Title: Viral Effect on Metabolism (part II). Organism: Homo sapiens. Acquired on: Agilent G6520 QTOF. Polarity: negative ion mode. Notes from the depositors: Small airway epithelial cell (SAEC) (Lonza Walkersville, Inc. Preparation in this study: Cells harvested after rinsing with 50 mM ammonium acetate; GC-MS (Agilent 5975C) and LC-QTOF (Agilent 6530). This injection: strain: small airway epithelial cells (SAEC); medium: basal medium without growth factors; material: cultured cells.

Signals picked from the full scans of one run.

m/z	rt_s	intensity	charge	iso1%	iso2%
241.218	1083	1.1e3	-	-	-
271.027	1084	2.0e3	-	-	-
304.170	1084	1.5e3	-	-	-
490.301	1084	1.2e3	-	-	-
431.273	1084	1.2e3	-	-	-
287.220	1084	1.1e3	-	-	-
449.289	1085	4.0e3	-	-	-
419.271	1085	1.8e3	-	-	-
278.154	1085	1.2e3	-	-	-
249.026	1086	2.3e3	-	-	-
184.987	1086	2.0e3	-	-	-
265.148	1086	1.2e3	-	-	-
517.284	1086	1.2e3	1	47	-
499.277	1088	1.2e3	-	-	-
129.020	1089	2.1e3	-	-	-
186.989	1089	1.4e3	-	-	-
463.295	1090	2.3e3	-	-	-
381.180	1090	1.3e3	-	-	-
297.202	1092	2.3e3	1	20	-
477.331	1092	1.6e3	-	-	-
198.958	1092	1.3e3	-	-	-
253.071	1094	2.1e3	-	-	-
417.266	1094	1.3e3	-	-	-
565.327	1094	1.2e3	-	-	-
174.059	1095	2.1e3	-	-	-
325.021	1095	1.4e3	-	-	-
515.291	1095	1.2e3	-	-	-
462.289	1096	1.3e3	-	-	-
487.283	1097	2.2e3	-	-	-
253.217	1097	1.2e3	-	-	-
489.283	1098	2.2e3	-	-	-
409.279	1098	1.8e3	-	-	-
186.990	1098	1.7e3	-	-	-
435.285	1099	3.8e3	-	-	-
271.025	1099	1.7e3	-	-	-
418.252	1099	1.5e3	-	-	-
375.178	1099	1.3e3	-	-	-
262.074	1099	1.2e3	-	-	-
271.079	1101	1.4e3	-	-	-
292.892	1102	1.6e3	-	-	-
414.252	1102	1.3e3	-	-	-
423.991	1103	1.3e3	-	-	-
409.282	1103	1.2e3	-	-	-
515.283	1104	1.2e3	-	-	-
365.231	1106	1.9e3	-	-	-
495.276	1106	1.3e3	-	-	-
477.327	1107	1.4e3	-	-	-
625.398	1107	1.2e3	-	-	-
255.026	1108	1.8e3	-	-	-
460.306	1108	1.4e3	-	-	-
196.994	1109	2.5e3	-	-	-
445.287	1109	1.3e3	-	-	-
276.222	1110	2.7e3	-	-	-
475.299	1110	1.6e3	-	-	-
235.181	1110	1.3e3	-	-	-
450.313	1111	2.4e3	-	-	-
463.287	1111	2.0e3	-	-	-
499.276	1113	1.3e3	-	-	-
271.080	1113	1.2e3	-	-	-
476.335	1114	3.7e3	-	-	-
325.018	1114	1.2e3	-	-	-
209.068	1115	2.2e3	-	-	-
241.217	1115	1.3e3	-	-	-
325.020	1116	1.5e3	-	-	-
249.027	1118	2.4e3	-	-	-
210.915	1118	1.7e3	-	-	-
489.279	1118	1.6e3	-	-	-
424.976	1120	2.0e3	-	-	-
180.995	1120	1.3e3	-	-	-
463.975	1123	3.7e3	-	-	-
209.070	1123	2.2e3	-	-	-
271.029	1123	1.7e3	-	-	-
485.962	1123	1.2e3	-	-	-
436.053	1123	1.2e3	-	-	-
440.038	1124	3.3e3	-	-	-
469.984	1124	2.5e3	-	-	-
346.056	1124	1.6e3	-	-	-
463.019	1125	2.9e3	-	-	-
503.998	1125	1.5e3	-	-	-
186.983	1126	1.6e3	-	-	-
417.269	1127	1.4e3	-	-	-
156.949	1128	2.6e3	-	-	-
253.072	1128	1.9e3	-	-	-
475.296	1129	1.4e3	-	-	-
477.324	1129	1.4e3	-	-	-
291.102	1129	1.2e3	-	-	-
291.214	1130	1.5e3	-	-	-
490.301	1130	1.2e3	-	-	-
132.936	1131	1.9e3	-	-	-
474.275	1132	1.2e3	-	-	-
463.293	1133	2.1e3	-	-	-
271.027	1134	1.9e3	-	-	-
292.892	1134	1.8e3	-	-	-
237.091	1134	1.5e3	-	-	-
624.404	1134	1.3e3	-	-	-
359.202	1135	1.8e3	1	26	-
271.082	1135	1.5e3	-	-	-
171.138	1135	1.5e3	-	-	-
336.898	1136	1.9e3	1	33	-
375.179	1136	1.3e3	-	-	-
477.332	1137	1.5e3	-	-	-
176.982	1137	1.2e3	-	-	-
138.950	1141	3.4e3	-	-	-
197.005	1141	1.9e3	-	-	-
98.959	1142	1.6e3	-	-	-
609.352	1144	1.8e3	-	-	-
624.405	1144	1.3e3	-	-	-
968.001	1145	2.8e3	-	-	-
253.216	1145	2.5e3	-	-	-
337.231	1145	2.3e3	-	-	-
1034.991	1145	2.1e3	-	-	-
474.281	1145	1.4e3	-	-	-
311.171	1145	1.2e3	-	-	-
499.276	1146	1.6e3	-	-	-
445.284	1146	1.3e3	-	-	-
417.270	1146	1.2e3	-	-	-
487.281	1147	1.8e3	-	-	-
291.215	1147	1.6e3	-	-	-
275.104	1147	1.3e3	-	-	-
603.351	1147	1.1e3	-	-	-
174.059	1148	2.2e3	-	-	-
204.913	1149	2.6e3	-	-	-
582.369	1149	2.5e3	-	-	-
495.277	1149	1.4e3	-	-	-
463.287	1150	1.7e3	-	-	-
132.998	1150	1.4e3	-	-	-
220.066	1150	1.3e3	-	-	-
485.261	1150	1.2e3	-	-	-
418.253	1151	1.4e3	-	-	-
432.265	1152	1.9e3	-	-	-
375.180	1152	1.2e3	-	-	-
321.064	1153	2.9e3	-	-	-
477.328	1153	1.4e3	-	-	-
448.271	1154	1.8e3	-	-	-
205.054	1154	1.4e3	-	-	-
216.051	1154	1.3e3	-	-	-
61.989	1154	1.2e3	-	-	-
240.051	1155	2.7e3	-	-	-
358.016	1155	2.2e3	-	-	-
364.024	1155	1.4e3	-	-	-
310.900	1155	1.4e3	-	-	-
475.293	1155	1.4e3	-	-	-
603.344	1156	1.2e3	1	59	-
248.973	1157	2.9e3	-	-	-
490.304	1157	1.3e3	-	-	-
215.036	1158	1.3e3	-	-	-
477.332	1159	1.4e3	-	-	-
391.250	1160	1.9e3	-	-	-
583.344	1160	1.5e3	-	-	-
138.940	1161	3.9e3	-	-	-
360.969	1161	1.9e3	-	-	-
418.246	1161	1.5e3	-	-	-
417.248	1162	1.5e3	-	-	-
143.108	1162	1.4e3	-	-	-
419.267	1162	1.3e3	-	-	-
198.955	1162	1.2e3	-	-	-
473.280	1163	3.8e3	-	-	-
297.202	1163	2.1e3	-	-	-
409.280	1163	1.4e3	-	-	-
414.252	1163	1.4e3	-	-	-
235.181	1163	1.3e3	-	-	-
517.282	1163	1.2e3	-	-	-
234.922	1164	1.3e3	-	-	-
275.106	1165	1.6e3	-	-	-
232.178	1165	1.3e3	-	-	-
476.335	1166	3.5e3	-	-	-
463.295	1166	2.0e3	-	-	-
375.177	1166	1.2e3	-	-	-
463.288	1167	2.1e3	-	-	-
359.201	1167	2.0e3	-	-	-
167.025	1167	1.8e3	-	-	-
364.237	1168	2.2e3	-	-	-
171.139	1168	1.6e3	-	-	-
188.942	1169	2.0e3	-	-	-
234.925	1171	1.3e3	-	-	-
463.996	1173	2.1e3	1	25	-
347.211	1173	1.4e3	-	-	-
755.458	1174	1.3e3	-	-	-
215.034	1174	1.3e3	-	-	-
271.081	1175	1.4e3	-	-	-
514.301	1175	1.2e3	-	-	-
318.262	1176	3.0e3	-	-	-
249.025	1178	2.5e3	-	-	-
237.091	1178	1.3e3	-	-	-
381.184	1178	1.3e3	-	-	-
599.378	1179	2.1e3	-	-	-
132.997	1180	1.9e3	-	-	-
338.988	1180	1.5e3	-	-	-
417.269	1180	1.2e3	-	-	-
419.273	1181	1.5e3	-	-	-
477.330	1181	1.3e3	-	-	-
365.233	1182	2.0e3	-	-	-
418.256	1182	1.3e3	-	-	-
339.027	1183	1.2e3	-	-	-
286.047	1184	1.2e3	-	-	-
196.994	1185	2.4e3	-	-	-
474.282	1185	1.5e3	-	-	-
215.038	1186	1.2e3	-	-	-
232.178	1187	1.5e3	-	-	-
271.029	1189	2.6e3	-	-	-
450.314	1190	2.3e3	-	-	-
202.054	1190	1.6e3	-	-	-
306.078	1191	1.6e3	-	-	-
477.330	1191	1.4e3	-	-	-
430.246	1191	1.2e3	-	-	-
188.940	1192	2.1e3	-	-	-
418.252	1192	1.3e3	-	-	-
195.032	1192	1.2e3	-	-	-
176.931	1194	1.9e3	-	-	-
391.250	1194	1.7e3	-	-	-
490.305	1195	1.2e3	-	-	-
489.276	1196	1.9e3	-	-	-
253.067	1197	2.3e3	-	-	-
306.074	1197	1.8e3	-	-	-
609.358	1198	1.6e3	-	-	-
312.987	1198	1.5e3	-	-	-
475.299	1200	1.5e3	-	-	-
495.280	1200	1.2e3	-	-	-
173.079	1201	1.3e3	-	-	-
487.280	1203	1.7e3	-	-	-
419.268	1204	1.3e3	-	-	-
123.034	1205	1.5e3	-	-	-
304.170	1205	1.5e3	-	-	-
503.957	1206	1.4e3	-	-	-
253.067	1207	2.2e3	-	-	-
143.107	1208	1.4e3	-	-	-
339.030	1209	1.4e3	-	-	-
460.308	1209	1.3e3	-	-	-
337.897	1209	1.2e3	-	-	-
345.011	1210	1.2e3	-	-	-
409.282	1211	1.5e3	-	-	-
274.053	1211	1.2e3	-	-	-
249.027	1213	2.4e3	-	-	-
271.030	1214	2.5e3	-	-	-
271.081	1214	1.5e3	-	-	-
176.930	1215	2.3e3	-	-	-
461.288	1215	2.0e3	-	-	-
404.231	1215	1.2e3	-	-	-
339.019	1216	1.2e3	-	-	-
409.278	1217	1.2e3	-	-	-
417.271	1217	1.2e3	-	-	-
365.230	1218	1.8e3	-	-	-
301.235	1218	1.4e3	-	-	-
504.940	1219	3.0e3	-	-	-
402.995	1220	2.1e3	-	-	-
186.980	1220	1.9e3	-	-	-
330.997	1220	1.2e3	-	-	-
463.293	1221	1.9e3	-	-	-
463.965	1221	1.5e3	-	-	-
396.863	1223	1.2e3	-	-	-
419.270	1223	1.2e3	-	-	-
176.981	1225	1.5e3	-	-	-
499.274	1225	1.4e3	-	-	-
489.280	1227	1.7e3	-	-	-
418.250	1227	1.4e3	-	-	-
158.924	1228	1.2e3	-	-	-
516.020	1229	2.6e3	-	-	-
208.934	1229	1.5e3	-	-	-
543.942	1230	3.7e3	1	15	16
549.949	1230	2.8e3	1	24	-
248.975	1230	2.1e3	-	-	-
448.001	1230	1.3e3	-	-	-
565.927	1232	1.6e3	-	-	-
409.278	1232	1.3e3	-	-	-
176.981	1233	1.3e3	-	-	-
249.028	1235	2.4e3	-	-	-
241.217	1235	1.2e3	-	-	-
270.880	1235	1.2e3	-	-	-
276.222	1236	3.0e3	-	-	-
477.327	1236	1.4e3	-	-	-
365.229	1237	1.9e3	-	-	-
234.925	1237	1.6e3	-	-	-
391.246	1238	1.2e3	-	-	-
435.287	1239	3.1e3	-	-	-
565.322	1239	1.2e3	-	-	-
186.978	1240	2.3e3	-	-	-
489.278	1240	1.6e3	-	-	-
487.284	1240	1.2e3	-	-	-
134.973	1242	1.9e3	-	-	-
255.025	1242	1.9e3	-	-	-
475.303	1242	1.4e3	-	-	-
234.050	1242	1.2e3	-	-	-
176.931	1244	2.1e3	-	-	-
215.035	1244	1.3e3	-	-	-
263.039	1246	1.5e3	-	-	-
198.957	1246	1.4e3	-	-	-
186.981	1247	1.9e3	-	-	-
473.280	1248	3.0e3	1	38	-
591.337	1249	1.4e3	-	-	-
409.279	1249	1.3e3	-	-	-
475.299	1250	1.6e3	-	-	-
487.280	1251	1.5e3	-	-	-
391.246	1251	1.3e3	-	-	-
287.221	1251	1.2e3	-	-	-
489.283	1252	1.5e3	-	-	-
475.292	1255	1.3e3	-	-	-
301.235	1255	1.2e3	-	-	-
248.974	1256	1.9e3	-	-	-
271.079	1257	1.3e3	-	-	-
609.350	1259	1.6e3	-	-	-
359.199	1259	1.5e3	-	-	-
475.299	1260	1.5e3	-	-	-
205.054	1262	1.5e3	-	-	-
339.030	1262	1.3e3	-	-	-
435.286	1265	2.7e3	-	-	-
176.981	1265	1.4e3	-	-	-
248.973	1266	1.7e3	-	-	-
473.278	1269	2.8e3	-	-	-
489.282	1269	1.6e3	-	-	-
417.269	1270	1.2e3	-	-	-
432.261	1271	1.4e3	-	-	-
325.021	1272	1.8e3	-	-	-
359.201	1273	1.4e3	-	-	-
461.288	1274	1.9e3	-	-	-
271.081	1275	1.4e3	-	-	-
195.031	1275	1.2e3	-	-	-
347.211	1276	1.2e3	-	-	-
419.270	1277	1.3e3	-	-	-
543.961	1279	2.5e3	-	-	-
609.353	1279	1.6e3	-	-	-
591.335	1280	1.6e3	-	-	-
442.016	1280	1.3e3	-	-	-
294.892	1281	1.2e3	-	-	-
232.178	1285	1.2e3	-	-	-
254.958	1286	1.2e3	-	-	-
293.892	1287	1.2e3	-	-	-
450.311	1288	1.7e3	-	-	-
259.921	1289	1.3e3	-	-	-
286.048	1290	1.3e3	-	-	-
477.327	1290	1.2e3	-	-	-
114.926	1291	1.2e3	-	-	-
591.339	1294	1.3e3	-	-	-
448.268	1295	1.4e3	-	-	-
176.981	1296	1.4e3	-	-	-
358.877	1296	1.4e3	-	-	-
356.994	1296	1.4e3	-	-	-
365.231	1299	1.5e3	-	-	-
248.971	1299	1.5e3	-	-	-
275.105	1299	1.4e3	-	-	-
463.287	1300	1.7e3	1	33	-
591.335	1300	1.4e3	-	-	-
417.269	1300	1.2e3	-	-	-
489.278	1302	1.3e3	-	-	-
116.072	1304	1.2e3	-	-	-
418.253	1306	1.2e3	-	-	-
260.919	1307	1.2e3	-	-	-
132.997	1308	1.5e3	-	-	-
583.338	1308	1.2e3	-	-	-
254.958	1310	1.1e3	-	-	-
365.233	1311	1.4e3	-	-	-
294.890	1312	1.2e3	-	-	-
263.038	1313	1.5e3	-	-	-
249.027	1315	2.6e3	-	-	-
288.910	1315	1.1e3	-	-	-
271.082	1316	1.4e3	-	-	-
116.998	1316	1.3e3	-	-	-
487.282	1318	1.2e3	-	-	-
380.899	1323	1.2e3	-	-	-
186.976	1325	2.9e3	-	-	-
325.024	1325	1.3e3	-	-	-
196.904	1325	1.2e3	-	-	-
358.880	1328	1.6e3	-	-	-
463.292	1329	1.4e3	-	-	-
609.352	1331	1.5e3	-	-	-
176.979	1332	1.5e3	-	-	-
475.298	1334	1.2e3	-	-	-
339.031	1334	1.2e3	-	-	-
294.890	1335	1.8e3	-	-	-
325.021	1336	1.7e3	-	-	-
134.973	1339	2.0e3	-	-	-
489.279	1339	1.3e3	-	-	-
304.169	1339	1.3e3	-	-	-
288.909	1341	1.4e3	-	-	-
198.956	1342	1.5e3	-	-	-
116.998	1342	1.4e3	-	-	-
463.288	1343	1.5e3	-	-	-
286.049	1343	1.4e3	-	-	-
391.250	1343	1.3e3	-	-	-
270.881	1344	1.4e3	-	-	-
475.293	1344	1.2e3	-	-	-
448.267	1345	1.3e3	-	-	-
195.033	1346	1.3e3	-	-	-
347.210	1346	1.2e3	-	-	-
275.106	1347	1.4e3	-	-	-
255.025	1348	1.8e3	-	-	-
288.914	1348	1.6e3	-	-	-
432.265	1349	1.6e3	-	-	-
198.958	1350	1.4e3	-	-	-
380.900	1351	1.4e3	-	-	-
176.980	1353	1.5e3	-	-	-
271.079	1354	1.5e3	-	-	-
260.919	1356	1.4e3	-	-	-
434.970	1356	1.2e3	1	41	-
599.378	1358	1.5e3	-	-	-
196.903	1359	1.4e3	-	-	-
318.887	1359	1.3e3	-	-	-
473.281	1361	1.8e3	-	-	-
286.050	1361	1.3e3	-	-	-
391.247	1361	1.2e3	-	-	-
270.881	1363	1.7e3	-	-	-
